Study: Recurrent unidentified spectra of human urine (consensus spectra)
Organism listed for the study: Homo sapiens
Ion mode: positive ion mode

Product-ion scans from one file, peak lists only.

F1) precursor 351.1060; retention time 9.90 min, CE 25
mass/charge    int
351.106        999
309.020        43
279.082        40
236.991        40
177.055        38
127.039        28
178.058        22
240.001        18
333.048        16
185.042        15
322.927        15
239.987        14
175.816        14
335.352        13
267.872        13
306.053        13
249.987        12
212.236        11
153.192        9
228.042        8

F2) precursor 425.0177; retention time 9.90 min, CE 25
mass/charge    int
177.055        999
249.074        303
290.996        197
193.098        143
178.226        135
309.006        123
302.996        108
267.993        107
290.088        100
267.055        96
345.006        95
248.985        89
295.988        61
407.007        58
337.003        46
279.993        44
285.066        44
327.019        42
100.025        41

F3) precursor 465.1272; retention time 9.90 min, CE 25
mass/charge    int
298.119        999
313.143        924
344.107        539
267.137        203
465.128        190

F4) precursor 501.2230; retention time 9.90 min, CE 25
mass/charge    int
501.223        999
325.190        139
236.163        88
307.179        28
291.090        26
237.166        15
316.120        14
326.193        14
186.056        13
303.979        8
321.989        8
397.133        7

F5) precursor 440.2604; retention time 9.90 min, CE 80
mass/charge    int
114.066        999
56.965         168

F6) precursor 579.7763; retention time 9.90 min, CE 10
mass/charge    int
579.776        999
300.156        661
478.727        335
422.203        264
203.103        252
325.151        234
70.065         106
301.160        93
570.773        83
527.256        82
535.252        75
222.274        73
267.871        67
447.175        63
552.442        61
68.929         61
285.249        61
551.817        59
167.068        59
214.876        54
381.271        51
334.953        39

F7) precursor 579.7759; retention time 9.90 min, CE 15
mass/charge    int
300.156        999
70.065         607
422.204        580
203.103        415
325.151        359
478.727        295
579.777        206
430.203        169
570.771        158
268.130        106
479.230        101
470.225        85
527.255        78
535.251        73
567.283        71
430.703        70
283.965        62
511.967        62
286.740        62
58.053         61
180.908        59
169.009        54

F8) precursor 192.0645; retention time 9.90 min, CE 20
mass/charge    int
139.033        999
192.065        540
148.038        242
161.046        217
170.051        187
126.025        154
168.947        108
89.060         101
150.936        94
183.059        83
126.044        67
162.990        57
181.999        51
135.030        50

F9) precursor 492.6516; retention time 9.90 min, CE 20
mass/charge    int
492.651        999
316.120        753
236.163        270
470.046        129
317.123        96
488.057        64
315.074        59
413.124        59
452.043        57
297.063        40
395.115        37
372.079        37
237.166        35
367.118        34
394.118        31

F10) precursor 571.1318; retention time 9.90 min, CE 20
mass/charge    int
395.100        999
178.226        40

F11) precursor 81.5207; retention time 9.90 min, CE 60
mass/charge    int
63.942         999
56.965         162

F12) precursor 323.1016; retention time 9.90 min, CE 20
mass/charge    int
277.096        999
281.011        80
251.080        79

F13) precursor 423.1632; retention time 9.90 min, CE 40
mass/charge    int
247.131        999
265.038        219
283.049        156
247.094        86
248.985        69
220.097        63
293.033        63
308.158        56
211.106        54
177.053        53
266.995        45
129.066        45
121.133        44
275.022        42
268.014        42
51.971         42
295.291        40

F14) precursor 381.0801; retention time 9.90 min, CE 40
mass/charge    int
205.087        999
165.055        192
100.076        159
205.134        115
223.029        71
139.067        61
163.076        49
84.081         41

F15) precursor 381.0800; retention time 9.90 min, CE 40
mass/charge    int
205.086        999
165.055        190
100.076        145
205.134        99
199.022        59
136.048        45
223.028        45
139.067        44
163.076        43
85.029         41
81.070         40

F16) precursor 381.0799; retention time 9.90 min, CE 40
mass/charge    int
205.086        999
165.055        242
100.076        116
205.134        92
223.028        64
199.021        47
163.076        44

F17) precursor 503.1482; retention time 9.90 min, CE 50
mass/charge    int
264.102        999
296.074        551
265.105        115
297.077        65

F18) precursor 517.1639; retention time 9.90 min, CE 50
mass/charge    int
264.102        999
296.074        667
265.105        111
297.077        78

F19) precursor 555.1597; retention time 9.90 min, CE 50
mass/charge    int
277.096        999
233.070        923
379.128        414
207.054        403
189.044        361
163.028        320
321.122        289
247.085        269
177.044        210
251.080        182
221.070        157
203.059        141
291.112        129
145.018        70
259.086        64
133.017        61
215.058        52
273.308        50
81.057         48
90.867         47
452.178        46

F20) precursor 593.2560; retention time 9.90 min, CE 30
mass/charge    int
316.119        999
261.113        599
278.140        198
236.162        106
201.110        59
183.099        57
317.123        54

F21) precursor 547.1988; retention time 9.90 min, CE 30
mass/charge    int
547.198        999
178.229        44
491.566        40
529.189        33
433.763        32
545.219        32
367.814        30
267.853        29
231.056        29
180.881        28
151.859        27
297.084        26
373.963        26

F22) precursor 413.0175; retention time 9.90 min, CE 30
mass/charge    int
165.055        999
237.076        157
297.006        152
132.066        119
237.110        97
237.161        53
309.008        47

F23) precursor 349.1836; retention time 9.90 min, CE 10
mass/charge    int
349.183        999

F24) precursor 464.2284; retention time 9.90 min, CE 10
mass/charge    int
464.228        999
423.060        5

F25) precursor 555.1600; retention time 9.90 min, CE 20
mass/charge    int
379.128        999

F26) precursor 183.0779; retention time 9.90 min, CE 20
mass/charge    int
183.078        999
161.065        462
113.964        205
139.052        115
141.959        72
131.975        53
159.969        49
126.044        20

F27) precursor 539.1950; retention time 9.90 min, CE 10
mass/charge    int
539.195        999
363.163        67

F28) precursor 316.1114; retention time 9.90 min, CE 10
mass/charge    int
316.111        999
252.018        14
270.029        11
275.033        8

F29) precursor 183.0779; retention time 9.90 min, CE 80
mass/charge    int
56.965         999
72.937         205
90.948         158
56.942         92
55.935         50

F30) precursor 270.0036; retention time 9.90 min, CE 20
mass/charge    int
190.047        999

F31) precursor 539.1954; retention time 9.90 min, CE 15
mass/charge    int
539.195        999
363.163        389

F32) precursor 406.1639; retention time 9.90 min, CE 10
mass/charge    int
406.164        999
213.112        8

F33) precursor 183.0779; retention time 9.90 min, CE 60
mass/charge    int
56.965         999
72.937         217
119.002        185
90.948         181
56.942         105
100.991        66
137.012        58
165.070        44
113.964        43

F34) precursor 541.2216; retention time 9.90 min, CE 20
mass/charge    int
420.202        999
541.222        875
182.118        403
221.081        186

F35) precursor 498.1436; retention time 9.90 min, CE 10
mass/charge    int
498.143        999
168.102        77
114.066        57
213.123        48
323.032        30

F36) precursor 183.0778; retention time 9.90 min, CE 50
mass/charge    int
56.965         999
119.002        403
72.937         330
90.948         277
113.964        177
163.028        176
56.942         171
100.991        157
137.012        140
165.070        82
141.025        69
91.023         66
131.974        46
161.012        43
145.018        41

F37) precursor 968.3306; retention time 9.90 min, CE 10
mass/charge    int
653.215        999
968.330        663
338.100        159
654.218        94

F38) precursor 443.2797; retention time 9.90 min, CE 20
mass/charge    int
117.085        999

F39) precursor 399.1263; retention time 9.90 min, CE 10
mass/charge    int
399.126        999
223.094        196
357.043        31
339.032        28
284.139        22
310.007        19
199.021        11
319.060        11
114.066        10

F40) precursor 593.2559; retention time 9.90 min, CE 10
mass/charge    int
593.255        999
278.140        416
316.119        289
236.162        135
279.143        25
338.101        20

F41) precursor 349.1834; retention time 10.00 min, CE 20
mass/charge    int
349.184        999

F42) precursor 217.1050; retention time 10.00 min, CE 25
mass/charge    int
217.105        999
74.097         8

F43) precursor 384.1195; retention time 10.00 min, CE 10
mass/charge    int
384.119        999
343.108        16
191.070        16
208.096        14
178.225        14
304.011        12
92.025         10
183.077        10
258.913        10
328.376        9
76.013         9
100.009        8
271.313        8
128.035        7
197.839        5

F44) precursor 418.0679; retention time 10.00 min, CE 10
mass/charge    int
418.068        999
337.186        52
338.110        45
242.048        28
377.052        15
345.075        14
338.190        11
334.048        10

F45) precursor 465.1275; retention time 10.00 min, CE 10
mass/charge    int
465.127        999
313.143        40
289.071        35
178.229        31
344.106        23
397.918        22
461.128        21
325.042        20
319.723        19
233.999        19
316.681        18
134.950        18
52.917         11

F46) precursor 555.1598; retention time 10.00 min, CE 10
mass/charge    int
379.128        999
555.160        880

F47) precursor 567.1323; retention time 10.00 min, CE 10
mass/charge    int
391.100        999
567.133        820
178.225        89
100.122        64
470.878        64
309.873        60
326.697        59
454.829        58
58.042         56
289.693        56
200.158        56
435.861        55
514.669        52
76.957         52
233.804        52
148.873        50

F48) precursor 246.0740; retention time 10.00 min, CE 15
mass/charge    int
246.074        999
181.973        28
125.096        25
228.123        22
229.105        17
163.963        15
223.026        13
144.992        13
168.102        11
200.013        9
240.909        9
186.112        9
116.053        8
163.003        8
205.015        8
115.018        8
98.089         8
54.077         8
222.992        8

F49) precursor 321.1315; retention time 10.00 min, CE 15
mass/charge    int
321.132        999
236.022        139
254.033        118
298.023        79
299.020        72
128.107        31
257.034        30
180.157        27
277.098        26
174.992        26
122.027        24
293.035        24
281.010        23
124.023        21
225.165        21
273.082        21
142.137        21
106.092        20
279.017        20
83.001         20
179.172        19
85.910         19
81.020         15
84.924         12

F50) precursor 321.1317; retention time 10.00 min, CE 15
mass/charge    int
321.131        999
223.028        64
256.909        42
283.050        40
265.039        34
293.034        32
241.038        27
169.103        26
279.034        24
218.005        22
51.942         22
236.021        22
130.164        20
257.775        19
225.910        12
131.018        12
51.905         11

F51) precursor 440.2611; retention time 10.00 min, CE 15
mass/charge    int
114.066        999
